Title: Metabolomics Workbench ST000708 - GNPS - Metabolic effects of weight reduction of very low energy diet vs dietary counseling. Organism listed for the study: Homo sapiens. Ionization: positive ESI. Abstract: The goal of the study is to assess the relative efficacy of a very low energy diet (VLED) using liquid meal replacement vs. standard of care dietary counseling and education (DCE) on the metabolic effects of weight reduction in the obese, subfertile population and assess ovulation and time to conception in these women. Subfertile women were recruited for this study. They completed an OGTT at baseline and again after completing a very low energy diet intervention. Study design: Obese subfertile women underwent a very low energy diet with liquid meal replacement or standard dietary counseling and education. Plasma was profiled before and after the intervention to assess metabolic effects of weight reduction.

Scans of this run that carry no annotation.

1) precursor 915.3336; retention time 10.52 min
peakList <- data.frame(mz = c(915.3289, 898.7919, 618.5548, 617.5474, 616.5378, 615.5313, 613.8884, 612.8820, 611.8780, 610.8694, 609.8666, 602.5211, 601.5175),
  int = c(999, 29, 41, 36, 51, 43, 75, 209, 336, 304, 22, 40, 40))

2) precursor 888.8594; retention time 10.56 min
peakList <- data.frame(mz = c(885.9594, 871.7714, 853.7557, 617.5480, 615.5333, 603.5325, 601.5172, 591.5318, 589.5169, 587.5019, 577.5174, 575.5024, 339.2884, 265.2524, 263.2365),
  int = c(36, 202, 35, 49, 223, 414, 724, 738, 999, 116, 51, 206, 20, 22, 32))

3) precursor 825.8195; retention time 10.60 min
peakList <- data.frame(mz = c(580.5367, 579.5314, 552.5057, 551.5020, 524.4743, 523.4702),
  int = c(156, 69, 999, 566, 177, 105))

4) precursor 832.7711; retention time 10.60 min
peakList <- data.frame(mz = c(832.7664, 815.7491, 589.5505, 587.5383, 580.5448, 579.5217, 575.4993, 574.4804, 573.4828, 563.5349, 561.5245, 559.5038, 552.4997, 551.5049, 547.4637, 545.4528, 537.5207, 535.5079, 533.4926, 524.4804, 509.5079, 339.2824),
  int = c(999, 194, 35, 115, 23, 21, 64, 23, 142, 125, 253, 552, 33, 54, 50, 26, 362, 253, 64, 20, 22, 16))

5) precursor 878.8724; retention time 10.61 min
peakList <- data.frame(mz = c(876.0002, 861.7773, 607.5527, 606.5520, 605.5373, 604.5346, 603.5316, 581.5361, 580.5330, 579.5212, 578.5186, 577.5148, 576.5038, 266.2553, 265.2519),
  int = c(47, 140, 34, 29, 771, 675, 261, 31, 27, 999, 957, 520, 56, 31, 34))

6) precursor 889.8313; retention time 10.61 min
peakList <- data.frame(mz = c(886.9434, 872.7852, 618.5465, 616.5366, 615.5279, 605.5386, 604.5371, 603.5335, 602.5239, 601.5209, 594.5682, 592.5349, 591.5297, 590.5215, 589.5182, 588.5070, 587.5006, 579.5217, 578.5170, 577.5168, 576.5043, 575.5013),
  int = c(53, 281, 76, 378, 206, 203, 404, 260, 518, 249, 49, 999, 477, 864, 391, 120, 97, 179, 259, 165, 312, 215))

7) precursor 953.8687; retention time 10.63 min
peakList <- data.frame(mz = c(950.7896, 936.8073, 918.7971, 680.5682, 656.5670, 655.5667, 654.5513, 653.5456, 652.5350, 651.5323, 632.5690, 626.5223, 606.5513, 605.5490, 604.5330, 603.5315, 578.5165, 577.5133, 339.2878, 315.2666, 314.2536, 313.2527),
  int = c(53, 999, 67, 105, 194, 70, 904, 424, 730, 323, 71, 50, 515, 322, 413, 215, 81, 48, 46, 44, 48, 81))

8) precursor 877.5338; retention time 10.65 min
peakList <- data.frame(mz = c(875.0005, 860.7749, 842.7629, 606.5485, 605.5485, 604.5347, 603.5308, 580.5341, 579.5311, 578.5183, 577.5148, 576.5040, 575.5004, 313.2729, 266.2547, 265.2516, 239.2359),
  int = c(63, 155, 24, 86, 43, 844, 695, 387, 259, 999, 852, 442, 302, 21, 21, 45, 21))

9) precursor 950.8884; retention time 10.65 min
peakList <- data.frame(mz = c(950.8770, 882.7386, 876.7958, 831.6927, 677.5649, 651.5569, 646.9888, 646.9453, 645.9468, 644.9427, 614.8888, 614.8747, 613.8959, 605.5908, 605.5665, 603.5270, 579.5345, 577.5245, 267.2684, 102.1294, 89.1162, 88.1127),
  int = c(999, 21, 34, 20, 24, 43, 26, 219, 248, 34, 56, 17, 106, 11, 45, 23, 25, 55, 11, 26, 25, 103))

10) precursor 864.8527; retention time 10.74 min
peakList <- data.frame(mz = c(862.0372, 847.7719, 619.5656, 605.5478, 593.5487, 591.5325, 579.5317, 577.5173, 565.5171, 563.5016, 551.5016, 549.4867),
  int = c(29, 33, 25, 229, 43, 999, 174, 863, 997, 453, 145, 28))

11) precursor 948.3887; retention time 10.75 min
peakList <- data.frame(mz = c(948.3974, 931.8060, 911.7994, 890.7620, 866.7554, 863.7333, 829.7202, 829.6782, 645.9375, 644.9495, 643.9294, 633.5939, 631.5592, 629.5452, 627.5148, 611.8671, 605.5470, 603.5561, 601.5197, 579.5322, 102.1283, 88.1139),
  int = c(999, 109, 108, 210, 217, 824, 227, 176, 98, 189, 189, 82, 113, 355, 240, 111, 171, 152, 137, 142, 159, 131))

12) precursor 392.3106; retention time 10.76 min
peakList <- data.frame(mz = c(280.1628, 279.1598, 168.0373, 167.0342, 150.0265, 149.0233, 71.0868),
  int = c(78, 25, 66, 133, 561, 999, 30))

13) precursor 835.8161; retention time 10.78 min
peakList <- data.frame(mz = c(818.7629, 590.5557, 589.5563, 579.5314, 576.5027, 575.5040, 564.5411, 563.5344, 562.5257, 561.5218, 550.4857, 549.4863, 538.5259, 537.5228, 536.5117, 535.5041),
  int = c(164, 163, 51, 21, 220, 84, 208, 100, 999, 452, 46, 23, 542, 297, 115, 60))

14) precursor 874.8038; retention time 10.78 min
peakList <- data.frame(mz = c(857.7780, 857.7501, 603.5282, 602.5171, 601.5184, 600.5090, 578.5274, 577.5154, 575.5022, 524.5154),
  int = c(47, 110, 315, 114, 800, 22, 23, 772, 999, 23))

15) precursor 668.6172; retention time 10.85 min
peakList <- data.frame(mz = c(668.6158, 371.3595, 370.3831, 370.3522, 369.3463, 260.2452, 258.2305, 245.2107, 176.1494, 162.1357, 149.1368, 135.1173, 95.0828),
  int = c(541, 999, 47, 839, 595, 40, 53, 51, 22, 21, 75, 43, 24))

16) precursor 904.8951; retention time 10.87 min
peakList <- data.frame(mz = c(901.9448, 887.8042, 633.5800, 631.5639, 607.5610, 607.1607, 605.5468, 603.5319, 601.6119, 579.5329, 577.5172, 575.5016, 341.3047, 339.2887, 265.2527, 263.2366),
  int = c(49, 132, 20, 230, 360, 27, 999, 951, 24, 39, 174, 84, 31, 25, 51, 22))

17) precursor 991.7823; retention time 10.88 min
peakList <- data.frame(mz = c(991.7853, 909.7780, 579.5353),
  int = c(550, 999, 20))

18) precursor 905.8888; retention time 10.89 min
peakList <- data.frame(mz = c(902.9419, 888.8082, 632.5695, 631.5652, 608.5679, 607.5665, 606.5521, 605.5494, 604.5374, 603.5337, 580.5355, 578.5219, 577.5179, 576.5046, 575.5034, 265.2527),
  int = c(39, 86, 136, 55, 350, 177, 999, 643, 995, 655, 22, 67, 37, 67, 39, 22))

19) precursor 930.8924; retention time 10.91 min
peakList <- data.frame(mz = c(927.8768, 913.8216, 895.8104, 659.5964, 657.5810, 633.5814, 631.5654, 629.5494, 607.5628, 605.5486, 603.5336, 601.5186, 577.5197, 575.5030, 263.2365),
  int = c(27, 196, 31, 24, 108, 608, 999, 500, 56, 181, 517, 498, 28, 55, 20))

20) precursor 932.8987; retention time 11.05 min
peakList <- data.frame(mz = c(929.8799, 915.8315, 687.6289, 661.6089, 659.5959, 633.5789, 631.5643, 605.5486, 603.5332, 577.5173, 551.5034, 549.4861),
  int = c(24, 77, 26, 27, 337, 999, 595, 590, 300, 312, 28, 47))

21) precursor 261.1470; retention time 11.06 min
peakList <- data.frame(mz = c(244.1257, 242.9693, 219.0977, 201.1007, 201.0578, 200.0173, 160.0475, 160.0344, 159.9983, 159.0874, 159.0308, 159.0008, 158.9901, 141.0448, 141.0048, 140.9635, 139.9986, 110.0196, 99.9805, 98.9764, 79.0540, 71.9529),
  int = c(94, 75, 124, 68, 229, 68, 50, 162, 126, 60, 194, 144, 71, 114, 204, 71, 187, 54, 481, 999, 43, 85))

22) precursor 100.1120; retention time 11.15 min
peakList <- data.frame(mz = c(100.1137, 83.0876, 58.0692, 55.0577, 53.0420),
  int = c(890, 766, 95, 999, 38))

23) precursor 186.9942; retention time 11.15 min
peakList <- data.frame(mz = c(186.9923, 169.9654, 127.9566, 104.9926, 91.0694, 85.9432, 67.9373),
  int = c(378, 859, 455, 999, 32, 145, 28))

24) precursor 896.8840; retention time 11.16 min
peakList <- data.frame(mz = c(893.9774, 623.5864, 622.5798, 609.5704, 608.5679, 607.5609, 595.5497, 594.5522, 581.5388, 580.5343, 579.5320),
  int = c(33, 72, 65, 999, 895, 211, 98, 123, 486, 508, 155))

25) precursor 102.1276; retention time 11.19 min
peakList <- data.frame(mz = c(102.1293, 74.0976, 72.0828, 60.0843, 60.0479, 58.0683),
  int = c(999, 92, 24, 316, 619, 120))

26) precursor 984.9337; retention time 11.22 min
peakList <- data.frame(mz = c(967.8638, 949.8526, 711.6349, 689.6419, 687.6288, 685.6086, 683.5950, 661.6154, 655.5581, 635.5955, 627.5302, 601.5150, 599.4997),
  int = c(472, 60, 58, 152, 999, 267, 78, 51, 44, 123, 84, 80, 693))

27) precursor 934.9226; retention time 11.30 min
peakList <- data.frame(mz = c(931.8932, 917.8489, 689.6428, 663.6281, 661.6107, 635.5948, 633.5795, 607.5629, 605.5483, 579.5314, 577.5174, 551.5010, 549.4871),
  int = c(28, 36, 44, 30, 893, 999, 615, 71, 436, 101, 698, 175, 49))

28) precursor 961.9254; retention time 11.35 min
peakList <- data.frame(mz = c(958.8292, 944.8722, 690.6479, 689.6412, 688.6308, 687.6277, 664.6290, 663.6276, 662.6154, 661.6112, 660.5994, 659.5965, 634.5831, 632.5693, 606.5516, 605.5507, 604.5366, 603.5336, 578.5206, 577.5175, 576.5048, 575.5018),
  int = c(33, 65, 65, 24, 313, 112, 251, 100, 999, 466, 199, 86, 21, 26, 31, 21, 483, 278, 166, 99, 167, 109))

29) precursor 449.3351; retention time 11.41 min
peakList <- data.frame(mz = c(449.3396, 432.3690, 414.3255, 414.2983, 414.2660, 389.2199, 389.2002, 389.1531, 389.0640, 389.0121, 388.9972, 367.1813, 366.2204, 348.1962, 345.2379, 345.1959, 337.1626, 307.0520, 149.0208, 102.1268, 84.0839, 59.0632),
  int = c(999, 13, 29, 16, 13, 9, 28, 9, 9, 19, 9, 9, 37, 13, 15, 12, 31, 8, 10, 21, 13, 416))

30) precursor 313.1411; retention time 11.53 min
peakList <- data.frame(mz = c(313.1429, 296.1869, 269.0359, 239.0754, 226.9892, 205.0855, 187.0234, 149.0222, 121.0265, 105.0300, 91.0549, 65.0413),
  int = c(351, 42, 357, 54, 32, 332, 43, 999, 73, 94, 948, 59))

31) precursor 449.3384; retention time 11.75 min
peakList <- data.frame(mz = c(449.3389, 389.0961, 367.2355, 350.3454, 102.1287, 59.0628),
  int = c(999, 12, 23, 22, 18, 478))

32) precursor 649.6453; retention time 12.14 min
peakList <- data.frame(mz = c(649.6472, 647.5803, 562.3998, 88.1131, 85.1023, 71.0876),
  int = c(999, 10, 196, 31, 8, 7))

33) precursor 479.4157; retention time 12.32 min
peakList <- data.frame(mz = c(89.1160, 88.1130),
  int = c(228, 999))

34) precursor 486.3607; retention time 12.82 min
peakList <- data.frame(mz = c(486.3538, 413.2653, 88.1139),
  int = c(586, 999, 242))

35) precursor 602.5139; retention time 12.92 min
peakList <- data.frame(mz = c(602.5109, 525.2111, 441.3778, 212.1190, 88.1129),
  int = c(999, 88, 31, 53, 422))

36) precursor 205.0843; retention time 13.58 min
peakList <- data.frame(mz = c(188.0940, 187.9930, 186.9916, 170.9673, 169.9663, 163.9680, 149.0206, 145.0534, 145.0173, 128.9559, 127.9564, 122.9415, 119.9791, 103.9592, 103.0073, 102.9658, 85.9468, 84.9966, 78.9522, 63.9296),
  int = c(55, 398, 315, 785, 587, 999, 85, 175, 72, 420, 453, 438, 208, 31, 147, 30, 42, 240, 147, 104))

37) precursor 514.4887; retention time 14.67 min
peakList <- data.frame(mz = c(413.2660, 301.1465, 116.1487, 88.1126),
  int = c(999, 23, 65, 442))

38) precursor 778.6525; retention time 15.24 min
peakList <- data.frame(mz = c(778.6586, 761.6309, 760.6464, 743.6218, 725.6132, 713.5598, 701.5698, 491.3336, 489.3247, 473.3280, 461.2923, 237.0440, 221.0478, 193.0162),
  int = c(805, 124, 31, 999, 107, 22, 23, 21, 38, 268, 60, 31, 193, 24))

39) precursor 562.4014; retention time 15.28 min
peakList <- data.frame(mz = c(562.3987, 489.2471, 317.1078, 88.1140),
  int = c(999, 29, 23, 250))

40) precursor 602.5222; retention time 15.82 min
peakList <- data.frame(mz = c(602.5145, 525.2328, 507.1604, 212.1175, 88.1130),
  int = c(999, 18, 18, 64, 298))

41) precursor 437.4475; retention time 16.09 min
peakList <- data.frame(mz = c(437.4424, 420.3132, 392.2909, 377.2521, 377.2381, 377.1929, 350.3458, 350.3293, 256.9681, 150.0255, 149.0236, 102.1298, 88.1128),
  int = c(755, 87, 176, 118, 73, 383, 184, 35, 241, 92, 298, 47, 999))

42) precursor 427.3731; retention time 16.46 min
peakList <- data.frame(mz = c(427.3779, 410.4073, 410.2815, 367.0862, 344.9825, 315.2556, 262.9796, 185.1180, 139.1099, 121.1037, 102.1325, 88.1133),
  int = c(999, 83, 28, 78, 278, 133, 132, 870, 145, 90, 55, 134))

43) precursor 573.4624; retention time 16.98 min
peakList <- data.frame(mz = c(573.4683, 513.2095, 513.1818, 453.1880, 415.2794, 356.2842, 59.0628),
  int = c(999, 130, 59, 49, 94, 22, 181))

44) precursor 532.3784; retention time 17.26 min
peakList <- data.frame(mz = c(532.3824, 515.4095, 515.3534, 403.2332, 329.2150, 277.2159, 161.0269, 143.0155, 115.0213, 55.0206),
  int = c(547, 999, 133, 66, 335, 32, 33, 242, 35, 26))

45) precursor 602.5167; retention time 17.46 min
peakList <- data.frame(mz = c(602.5145, 525.2239, 212.1179, 88.1133),
  int = c(999, 19, 105, 557))

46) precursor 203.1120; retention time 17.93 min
peakList <- data.frame(mz = c(203.1096, 161.0900, 143.0557, 143.0354, 143.0159, 130.0898, 125.0122, 111.0064, 102.0890, 101.0094, 98.9739, 82.9991, 60.0005),
  int = c(274, 75, 853, 70, 28, 67, 26, 93, 60, 616, 43, 999, 37))

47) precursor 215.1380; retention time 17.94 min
peakList <- data.frame(mz = c(198.1232, 196.9405, 180.0601, 173.1455, 173.1259, 173.0919, 157.0562, 156.0708, 155.0788, 154.9789, 154.9689, 154.9364, 154.9272, 131.0815, 128.0947, 127.0841, 113.9522, 112.9226, 98.9798, 95.0831, 89.0357, 69.9657),
  int = c(235, 211, 101, 329, 999, 165, 31, 31, 62, 93, 93, 426, 156, 420, 170, 141, 392, 403, 183, 122, 276, 105))

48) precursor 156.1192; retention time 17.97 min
peakList <- data.frame(mz = c(156.1194, 139.0711, 128.1124, 115.0948, 114.9474, 114.0536, 114.0309, 110.0719, 73.0484, 68.0488),
  int = c(539, 52, 22, 35, 35, 42, 109, 103, 999, 22))

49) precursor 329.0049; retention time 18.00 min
peakList <- data.frame(mz = c(329.0038, 253.0304, 252.9981, 250.9992, 176.9864, 174.9923, 98.9853, 80.9748),
  int = c(871, 79, 439, 162, 170, 320, 999, 63))

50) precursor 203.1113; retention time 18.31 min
peakList <- data.frame(mz = c(203.1097, 161.9674, 161.0935, 161.0640, 157.1033, 143.0785, 143.0550, 143.0195, 141.0740, 125.0242, 111.0166, 111.0034, 102.9676, 102.0900, 101.9758, 101.9646, 101.9512, 101.0085, 98.9761, 82.9987, 61.9302, 60.0448),
  int = c(229, 81, 37, 35, 37, 55, 794, 170, 69, 29, 39, 21, 39, 57, 30, 30, 59, 707, 58, 999, 23, 40))

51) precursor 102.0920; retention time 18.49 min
peakList <- data.frame(mz = c(102.0930, 60.0836, 60.0476),
  int = c(690, 94, 999))

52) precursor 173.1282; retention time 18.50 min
peakList <- data.frame(mz = c(156.1069, 155.0731, 154.9776, 154.9393, 154.9334, 131.0827, 113.9525, 112.9693, 112.9238, 98.9805, 89.0402, 89.0332),
  int = c(350, 150, 332, 149, 232, 588, 569, 128, 999, 119, 63, 315))

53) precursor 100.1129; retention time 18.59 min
peakList <- data.frame(mz = c(100.1139, 83.0872, 59.0622, 58.0670, 55.0575, 53.0417),
  int = c(913, 845, 20, 44, 999, 53))
